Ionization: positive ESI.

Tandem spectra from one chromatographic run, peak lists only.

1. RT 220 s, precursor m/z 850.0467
mz	int
245.938	8
246.921	4
563.976	5
583.253	4
585.272	6
675.982	12
808.000	100
809.005	18
810.001	4
850.043	7

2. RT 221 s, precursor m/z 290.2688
mz	int
120.956	1
121.103	1
160.055	1
185.124	1
186.224	2
191.068	1
191.112	1
198.220	8
209.118	1
224.239	3
227.150	1
254.248	1
270.821	1
272.260	13
273.262	2
275.202	1
288.247	1
290.270	100

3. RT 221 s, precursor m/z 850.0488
mz	int
167.936	4
243.944	5
245.940	11
247.929	5
254.974	4
290.267	6
451.954	7
543.954	10
563.969	6
655.970	9
675.977	12
676.973	5
808.000	100
809.006	20

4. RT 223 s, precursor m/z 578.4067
mz	int
198.223	18
224.241	5
272.255	5
290.268	100
291.277	8
311.122	15
312.251	36
420.245	5
447.328	4

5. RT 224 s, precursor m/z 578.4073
mz	int
186.242	4
198.220	7
199.226	5
224.237	7
272.262	7
290.269	100
291.270	12
311.125	14
312.253	18

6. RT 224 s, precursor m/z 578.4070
mz	int
84.044	13
95.090	9
104.069	9
142.940	18
164.123	9
245.091	10
272.259	20
290.268	75
290.307	11
291.277	13
311.127	100
312.129	24
312.249	40
313.261	10
329.132	13
355.274	12
420.288	13
576.390	13

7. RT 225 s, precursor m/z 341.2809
mz	int
81.068	6
100.094	5
102.055	14
103.033	4
116.087	4
120.926	5
141.109	6
143.075	4
145.098	22
146.094	6
171.112	4
173.084	5
175.110	4
183.209	5
217.135	4
249.186	5
325.161	4
341.282	100

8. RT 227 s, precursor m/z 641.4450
mz	int
81.070	4
105.071	4
121.097	4
135.117	5
147.117	12
149.129	4
161.131	7
175.150	7
189.161	6
201.166	6
215.178	8
243.210	6
261.184	6
357.279	100
358.282	25
359.282	4
375.292	8

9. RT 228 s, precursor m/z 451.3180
mz	int
95.087	11
107.086	11
121.102	13
133.103	9
141.071	8
161.132	9
197.135	9
227.177	12
263.184	9
319.235	10
337.254	49
355.266	100
356.268	16
357.275	10
373.274	72
374.281	24
375.286	12
391.280	11

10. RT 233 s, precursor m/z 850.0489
mz	int
149.949	5
175.987	7
185.949	5
212.913	6
227.927	10
232.924	5
236.962	5
243.943	13
245.939	13
246.915	6
247.933	4
411.956	4
563.967	6
581.996	5
627.988	4
675.979	20
808.000	100
809.004	21

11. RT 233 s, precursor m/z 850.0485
mz	int
153.002	4
212.917	6
227.929	5
228.931	5
243.944	8
244.922	8
245.939	15
246.922	13
248.916	6
299.928	8
523.957	5
543.962	6
655.978	6
675.988	6
677.006	5
808.000	100
809.002	19
850.052	16

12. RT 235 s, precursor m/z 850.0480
mz	int
227.926	4
243.944	7
245.937	11
246.924	5
543.972	5
563.968	5
655.955	4
675.980	13
808.001	100
808.996	11
850.040	9

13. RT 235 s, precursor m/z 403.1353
mz	int
97.063	27
107.088	21
113.962	78
131.973	41
211.930	100
212.928	28
213.934	36
229.943	97
241.115	19
242.130	19
259.135	61
260.135	41
277.148	30
285.149	19
300.164	58
341.130	28
357.099	40
376.110	20

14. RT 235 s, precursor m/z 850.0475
mz	int
245.938	13
246.924	7
247.929	5
248.920	6
563.961	7
675.981	13
807.998	100
809.006	18
850.042	8

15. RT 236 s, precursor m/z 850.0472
mz	int
175.989	6
182.975	5
212.913	7
232.924	6
245.934	12
246.923	4
247.936	11
248.912	5
317.938	5
319.933	8
431.944	4
469.954	4
543.969	8
563.965	6
655.971	7
675.982	13
808.000	100
809.003	18

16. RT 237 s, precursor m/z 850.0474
mz	int
183.954	4
185.948	5
210.927	4
212.915	8
243.943	5
245.937	19
246.919	10
247.932	5
248.915	4
451.949	5
523.956	7
543.953	10
563.965	5
563.993	5
655.980	7
675.976	13
808.003	100
809.005	22

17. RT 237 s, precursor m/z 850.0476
mz	int
247.931	4
359.944	5
437.205	4
675.983	11
808.001	100
809.003	15

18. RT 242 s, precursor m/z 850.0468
mz	int
227.924	5
245.937	19
299.926	4
451.952	7
543.959	7
563.967	8
675.978	20
694.000	5
808.000	100
808.995	26
850.045	8

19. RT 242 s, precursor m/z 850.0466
mz	int
173.991	4
175.989	5
183.948	6
212.926	6
227.925	4
245.934	13
246.919	7
247.936	6
248.913	6
319.943	6
563.963	5
675.973	15
808.000	100
808.999	21
850.041	5

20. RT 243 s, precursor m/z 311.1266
mz	int
131.123	9
133.083	9
139.076	12
139.117	11
142.937	41
143.940	8
149.095	7
160.955	7
161.136	9
177.092	7
183.971	8
187.151	10
199.122	7
239.082	9
261.156	8
265.111	7
292.236	8
311.127	100

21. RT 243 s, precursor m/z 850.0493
mz	int
244.924	5
245.936	12
246.918	10
431.947	6
543.958	4
675.981	10
695.984	4
807.998	100
809.001	16

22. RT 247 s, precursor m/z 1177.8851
mz	int
339.269	4
357.279	100
358.283	24
375.290	17
376.295	4
785.593	16
786.596	8

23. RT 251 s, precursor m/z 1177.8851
mz	int
339.269	7
357.279	100
358.282	25
375.289	7
785.593	34
786.596	16

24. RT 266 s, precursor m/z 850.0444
mz	int
238.949	7
243.934	7
245.941	5
289.939	5
297.931	6
299.928	5
368.194	5
471.958	5
587.008	6
655.967	5
675.976	18
693.980	6
749.157	5
759.304	5
808.001	100
809.004	11
809.056	5
850.046	7

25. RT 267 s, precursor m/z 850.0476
mz	int
229.900	5
243.947	5
245.934	5
320.918	5
359.940	4
563.979	4
675.989	12
807.923	4
808.002	100
809.015	13
810.000	4
850.036	7

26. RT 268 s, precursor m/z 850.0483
mz	int
166.919	5
212.917	11
243.944	7
245.936	10
246.926	7
247.930	5
248.918	10
250.910	6
250.931	6
431.949	7
563.972	10
675.980	10
693.980	6
696.039	5
715.118	6
807.937	11
808.003	100
809.010	13

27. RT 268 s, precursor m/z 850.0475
mz	int
175.989	6
182.970	6
227.926	5
563.972	5
675.989	14
807.907	5
808.001	100
808.092	5
809.003	21
850.049	13

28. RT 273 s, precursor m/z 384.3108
mz	int
86.061	23
95.088	5
104.070	96
105.071	9
122.080	13
240.275	4
323.118	5
325.138	9
343.156	5
366.301	7
368.317	62
369.324	14
384.313	100

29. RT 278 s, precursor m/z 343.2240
mz	int
81.065	6
163.073	6
198.071	5
199.080	7
211.939	5
244.161	4
255.085	3
301.072	4
341.152	7
343.225	100

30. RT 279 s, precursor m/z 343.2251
mz	int
93.074	7
124.001	13
137.097	7
166.104	10
181.076	7
223.136	7
240.098	6
241.049	13
244.119	8
271.130	7
305.804	10
309.197	13
341.227	11
343.226	100

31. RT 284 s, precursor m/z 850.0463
mz	int
173.995	4
243.940	8
245.935	15
246.927	7
248.914	4
299.927	4
411.943	4
460.995	4
543.961	9
675.979	18
676.985	4
808.000	100
809.003	19
810.012	4
850.042	8

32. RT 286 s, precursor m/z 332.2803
mz	int
81.069	9
93.068	17
104.069	24
121.064	11
122.080	20
123.046	14
133.097	12
137.060	9
172.946	15
194.127	12
201.125	10
209.098	12
223.114	10
242.136	10
313.042	10
313.216	100
314.271	20
332.282	16

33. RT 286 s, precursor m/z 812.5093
mz	int
86.096	8
104.108	23
146.982	7
184.072	5
313.274	7
459.251	58
459.294	7
460.251	11
518.319	100
519.327	22

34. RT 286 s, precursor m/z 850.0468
mz	int
175.992	4
245.936	19
246.919	8
247.933	7
543.956	4
583.982	7
655.968	6
675.975	13
808.000	100
809.004	20
850.049	5

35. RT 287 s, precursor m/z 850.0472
mz	int
245.937	8
246.921	5
247.934	4
299.926	5
320.913	5
451.957	5
563.960	4
675.984	19
808.000	100
809.002	14

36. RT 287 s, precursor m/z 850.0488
mz	int
165.944	4
212.920	5
243.944	6
244.924	4
245.936	12
246.925	4
250.917	4
319.932	7
563.961	6
675.982	24
694.002	4
807.999	100
809.000	12

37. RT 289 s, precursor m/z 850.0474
mz	int
243.945	6
245.935	12
246.917	4
247.934	5
429.954	4
675.979	12
808.000	100
809.006	12
809.987	5
850.055	6

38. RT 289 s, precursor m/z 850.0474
mz	int
227.930	4
245.936	12
246.922	4
248.917	8
299.926	6
317.937	4
563.958	5
655.962	5
675.981	7
807.999	100
809.007	18
850.040	7

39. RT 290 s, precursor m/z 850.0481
mz	int
175.991	6
243.941	7
245.934	9
246.919	6
299.925	5
319.936	6
563.964	5
675.982	14
807.999	100
809.003	16
809.049	9
850.039	6

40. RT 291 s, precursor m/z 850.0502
mz	int
183.955	4
228.908	6
232.925	4
244.921	4
245.935	20
246.923	4
247.924	6
248.918	8
319.935	11
563.966	8
655.974	5
675.988	24
693.987	5
808.002	100
809.006	24
850.050	6

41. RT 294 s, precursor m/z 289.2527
mz	int
95.085	12
121.099	10
123.119	9
125.096	6
133.093	5
159.119	11
161.133	15
171.120	5
179.150	6
189.176	6
205.161	6
215.176	7
231.209	29
233.191	6
261.252	5
271.240	55
272.242	12
289.250	100

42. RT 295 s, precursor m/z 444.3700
mz	int
81.068	11
83.052	11
104.070	19
109.102	17
119.086	11
122.079	100
123.081	9
128.073	11
137.101	11
165.066	13
168.029	11
243.013	9
305.281	46
306.285	19
323.293	13
425.256	10
426.360	14
444.373	53

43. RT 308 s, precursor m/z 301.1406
mz	int
81.071	9
96.089	11
98.984	11
176.001	15
191.113	10
200.136	9
243.997	10
245.067	10
245.185	8
245.220	8
259.130	9
261.126	12
271.084	9
274.916	10
282.285	8
298.907	7
299.355	15
301.144	100

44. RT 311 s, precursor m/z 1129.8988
mz	int
135.116	7
149.131	6
163.149	5
177.165	7
195.138	7
209.153	5
249.184	5
263.200	7
323.273	6
341.283	11
359.295	100
360.298	27
735.596	6
753.601	6

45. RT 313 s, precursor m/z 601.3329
mz	int
97.103	6
98.980	11
137.120	5
155.010	10
173.017	6
229.904	5
233.130	5
261.030	10
297.129	7
335.070	12
341.003	6
341.200	5
341.303	100
342.306	22
343.311	6
421.274	11
429.337	6
442.932	5

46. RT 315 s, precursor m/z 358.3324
mz	int
80.947	8
83.079	7
86.056	7
93.072	6
104.069	100
105.068	13
112.116	7
126.015	7
167.106	10
172.958	6
175.026	7
175.150	6
215.113	7
278.109	6
299.991	8
330.301	11
356.371	6
358.330	80

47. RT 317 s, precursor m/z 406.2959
mz	int
83.086	13
113.957	12
133.101	8
168.005	5
192.081	11
221.091	11
322.278	12
341.126	9
368.266	7
406.291	100

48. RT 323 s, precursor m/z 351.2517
mz	int
85.104	9
115.076	8
123.043	7
125.135	14
136.118	9
138.031	9
140.048	9
149.131	6
174.074	11
313.274	9
329.049	5
335.733	16
349.125	9
349.281	15
351.249	100

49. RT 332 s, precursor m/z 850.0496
mz	int
179.113	7
225.146	5
227.180	7
228.908	7
233.954	6
243.937	6
245.930	9
246.926	12
248.917	10
256.990	5
299.927	11
541.971	5
563.973	7
641.333	5
675.980	12
808.000	100
808.999	27
850.055	10

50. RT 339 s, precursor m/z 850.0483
mz	int
164.958	10
182.965	6
185.946	6
222.961	7
227.927	12
233.172	8
245.933	25
246.921	16
253.928	8
285.054	7
395.260	7
437.964	8
675.968	23
676.998	10
794.985	8
808.003	100
809.009	19
850.043	20

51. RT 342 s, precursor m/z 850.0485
mz	int
182.968	9
185.951	20
189.030	9
191.098	9
198.004	9
236.951	8
243.943	12
245.933	24
248.913	9
319.933	8
359.939	10
655.996	10
675.994	19
808.006	100
809.018	11
813.431	9
847.522	8
850.047	12

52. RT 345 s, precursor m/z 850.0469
mz	int
125.001	5
161.031	6
175.986	6
177.985	5
200.154	6
204.979	7
245.938	15
247.904	5
315.941	7
438.056	6
523.625	6
551.045	6
552.018	6
656.984	6
675.987	21
807.994	100
809.015	16
850.039	8

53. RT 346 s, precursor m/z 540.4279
mz	int
81.071	7
84.082	4
101.018	5
102.091	8
123.111	5
187.109	4
207.102	4
283.265	24
284.269	12
286.306	4
340.323	37
341.322	6
342.322	8
366.334	4
479.357	5
503.318	4
537.460	5
540.427	100

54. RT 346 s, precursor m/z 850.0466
mz	int
82.942	14
153.994	11
214.080	10
227.924	10
245.932	21
246.922	11
329.962	11
456.824	10
464.286	13
468.290	11
558.229	10
563.956	14
655.897	10
675.996	27
676.990	14
807.996	100
808.997	27
850.056	27

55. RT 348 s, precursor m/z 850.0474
mz	int
93.067	9
155.001	7
175.992	14
210.914	13
245.938	12
247.944	8
281.073	9
359.952	8
386.334	11
389.040	8
401.156	6
436.939	8
452.928	8
543.970	10
563.982	8
675.975	15
808.001	100
808.991	14

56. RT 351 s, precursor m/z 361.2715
mz	int
97.101	7
111.115	5
115.059	9
116.983	6
137.098	6
142.170	8
145.096	6
154.966	7
168.988	4
192.026	7
226.149	7
255.117	5
261.142	7
300.240	8
328.171	7
359.183	7
359.276	21
361.273	100

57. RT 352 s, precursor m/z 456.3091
mz	int
105.071	9
113.080	10
119.083	9
212.124	8
225.078	13
241.123	8
308.217	11
309.240	7
311.088	9
341.322	10
397.210	8
403.272	8
438.248	11
438.298	49
439.294	33
440.380	9
454.336	8
456.311	100

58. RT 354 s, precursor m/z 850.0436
mz	int
115.063	8
151.081	8
184.070	7
185.954	25
212.919	14
225.929	12
244.949	11
245.936	23
249.930	10
265.946	15
363.206	10
507.230	8
556.826	8
675.273	7
675.986	12
693.997	8
808.000	100
808.990	15

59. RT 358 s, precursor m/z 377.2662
mz	int
95.085	16
121.095	5
167.111	6
255.046	4
261.110	6
267.951	5
269.285	5
270.285	4
293.247	10
326.156	10
329.990	6
339.213	5
343.263	9
353.209	6
356.219	9
358.326	11
375.222	6
377.269	100

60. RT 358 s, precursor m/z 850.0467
mz	int
225.938	7
232.926	10
243.949	18
246.922	8
299.928	10
353.263	11
392.353	9
429.328	9
431.957	8
438.363	8
451.267	10
523.955	8
563.957	8
675.972	15
807.991	100
808.956	13
808.993	14
850.034	8

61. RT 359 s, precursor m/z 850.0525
mz	int
95.052	8
123.036	7
201.164	9
203.996	7
204.022	7
213.973	7
228.935	7
234.953	8
243.938	19
245.939	14
246.923	16
297.920	7
480.012	8
523.966	7
635.972	8
675.987	10
807.998	100
809.018	21

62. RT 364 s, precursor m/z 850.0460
mz	int
175.991	10
233.979	7
243.939	8
245.936	14
248.915	10
280.168	7
351.949	7
382.009	10
451.947	9
452.949	8
533.651	7
563.976	13
655.982	7
675.972	11
696.998	7
807.998	100
808.077	8
809.003	18

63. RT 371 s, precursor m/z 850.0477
mz	int
243.907	7
243.939	18
245.937	15
246.920	13
320.927	9
324.135	8
360.945	9
401.185	8
423.179	10
431.948	9
523.907	7
563.992	15
655.960	16
658.967	8
675.992	25
808.002	100
809.005	23
850.047	10

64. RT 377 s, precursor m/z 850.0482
mz	int
99.997	6
210.919	11
232.931	6
234.006	7
246.923	6
287.997	6
326.015	6
348.975	8
431.945	12
519.260	26
561.968	7
583.974	9
655.969	15
675.977	15
808.001	100
808.987	17
831.501	7
848.536	7

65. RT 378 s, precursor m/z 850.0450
mz	int
93.031	8
195.093	9
227.937	9
248.921	8
308.958	8
361.175	8
405.287	9
451.952	14
466.185	10
501.005	8
519.266	14
539.621	8
543.985	8
655.970	8
675.981	17
808.004	100
808.996	29
850.046	9

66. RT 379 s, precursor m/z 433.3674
mz	int
139.147	9
151.076	100
152.081	23
177.090	47
191.106	47
205.123	73
221.228	9
285.225	9
295.300	43
296.303	11
297.303	8
377.285	9
387.256	9
387.323	17
415.360	90
416.361	25
431.312	9
431.370	9

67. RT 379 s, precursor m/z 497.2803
mz	int
177.113	10
184.076	9
195.087	8
223.094	5
247.065	8
302.246	9
369.188	9
413.372	5
441.220	12
466.376	6
494.359	9
497.280	100

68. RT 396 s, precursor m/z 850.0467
mz	int
122.080	6
183.953	9
216.967	5
245.933	5
246.916	10
306.973	6
312.099	8
407.244	7
413.251	5
450.325	6
463.866	6
543.964	10
563.990	10
675.975	11
807.921	13
808.001	100
808.998	27
847.579	5

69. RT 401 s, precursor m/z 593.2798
mz	int
372.146	7
404.197	9
417.166	11
417.199	8
419.227	7
430.181	8
431.182	7
432.191	8
445.199	25
446.200	15
459.220	10
460.223	21
461.234	19
462.219	7
505.223	8
533.256	34
534.258	21
593.276	100

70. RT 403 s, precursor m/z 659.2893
mz	int
123.040	10
158.106	13
255.151	10
261.144	11
297.132	10
299.032	10
305.046	11
348.106	9
354.162	9
359.269	11
394.093	11
513.171	11
558.420	10
583.280	16
636.255	12
640.320	10
655.460	10
659.293	100

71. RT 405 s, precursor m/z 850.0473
mz	int
132.997	8
183.957	10
212.914	13
227.927	9
236.956	9
246.923	20
296.122	9
337.228	9
384.935	9
406.330	24
425.254	8
431.947	9
451.278	9
543.970	15
656.982	13
675.996	8
808.003	100
808.997	29

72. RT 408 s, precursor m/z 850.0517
mz	int
173.988	7
188.106	5
212.923	7
245.932	21
263.953	6
297.934	8
313.200	7
331.214	7
339.936	6
406.334	5
429.220	6
563.964	7
570.004	6
655.983	7
675.978	22
808.005	100
809.004	18
846.593	8

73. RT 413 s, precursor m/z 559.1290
mz	int
97.100	5
99.044	6
151.070	6
156.021	6
210.012	6
223.063	8
224.071	6
225.042	12
226.062	7
227.023	9
227.057	6
268.969	6
299.064	9
301.051	7
304.023	7
341.249	6
343.274	6
559.127	100

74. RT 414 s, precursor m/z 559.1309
mz	int
187.157	7
223.053	12
226.036	10
229.016	7
231.025	7
268.995	8
276.042	8
287.004	12
309.164	7
321.095	8
357.062	21
358.070	8
371.093	8
418.304	8
523.361	7
529.617	7
557.246	23
559.132	100
